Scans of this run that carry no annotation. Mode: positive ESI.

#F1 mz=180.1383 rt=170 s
180.1379, 0.562
166.0776, 0.022
152.0231, 0.055
134.0122, 0.265
123.0677, 0.035
116.9720, 0.205
116.0017, 0.357
97.9913, 0.371
72.9374, 0.022
56.9652, 1.000

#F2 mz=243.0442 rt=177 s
220.0281, 0.029
215.0226, 0.300
197.0119, 1.000
179.0011, 0.151
105.0336, 0.023
56.9653, 0.027

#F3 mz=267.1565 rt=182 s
267.1564, 1.000
220.9034, 0.076
216.1361, 0.073
192.0690, 0.107
71.0241, 0.077
52.9792, 0.054

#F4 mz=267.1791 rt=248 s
267.1780, 1.000
225.1121, 0.064
207.1469, 0.201
83.0216, 0.231
68.9156, 0.044
68.8973, 0.048

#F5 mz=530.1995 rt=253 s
443.1401, 1.000
425.1303, 0.369
407.1228, 0.096
345.1750, 0.093
213.9683, 0.125
195.9581, 0.337
190.9525, 0.606
190.9378, 0.081
172.9421, 0.523
154.9320, 0.111

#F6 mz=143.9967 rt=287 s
122.0191, 0.737
121.9660, 1.000
120.9646, 0.112
120.0233, 0.302
102.9700, 0.188
97.0076, 0.165
88.0230, 0.384
84.9597, 0.745
79.0180, 0.482
62.9294, 0.153

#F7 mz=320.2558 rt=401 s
320.2563, 1.000
80.9479, 0.116
54.9453, 0.052

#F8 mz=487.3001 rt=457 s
451.3030, 0.200
431.2346, 0.136
376.1759, 0.084
375.1718, 1.000
320.1112, 0.027
319.1092, 0.467
263.0464, 0.370
57.0703, 0.390

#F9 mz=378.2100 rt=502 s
355.1923, 1.000
337.1822, 0.771
335.1656, 0.645
333.1493, 0.062
276.7543, 0.056
242.2892, 0.053
97.9342, 0.048
95.0848, 0.050
72.9374, 0.060
50.9422, 0.052

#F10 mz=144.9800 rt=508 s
144.9821, 0.049
121.9660, 1.000
120.9648, 0.036
103.9554, 0.101
62.9294, 0.193

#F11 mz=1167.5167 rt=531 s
732.5265, 0.053
583.2533, 0.399
299.1373, 0.339
297.1222, 1.000
297.0915, 0.068
186.0529, 0.048
121.8737, 0.050
108.1195, 0.041

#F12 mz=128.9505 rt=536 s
118.9670, 0.056
111.9684, 0.380
106.9421, 0.072
95.0115, 0.065
90.9477, 0.064
88.0755, 0.177
86.0062, 1.000
85.0067, 0.281
59.9306, 0.098
55.9347, 0.064

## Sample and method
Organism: Homo sapiens
Acquired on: Q Exactive
Method: C18 positive mode Q Exactive
Material: blood plasma
Extract: methanol-water (4:1)
Clinical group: sleep deprivation
Time: Visit1
Sampling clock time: 11:15
Project: ONR Primary - Human-Plasma
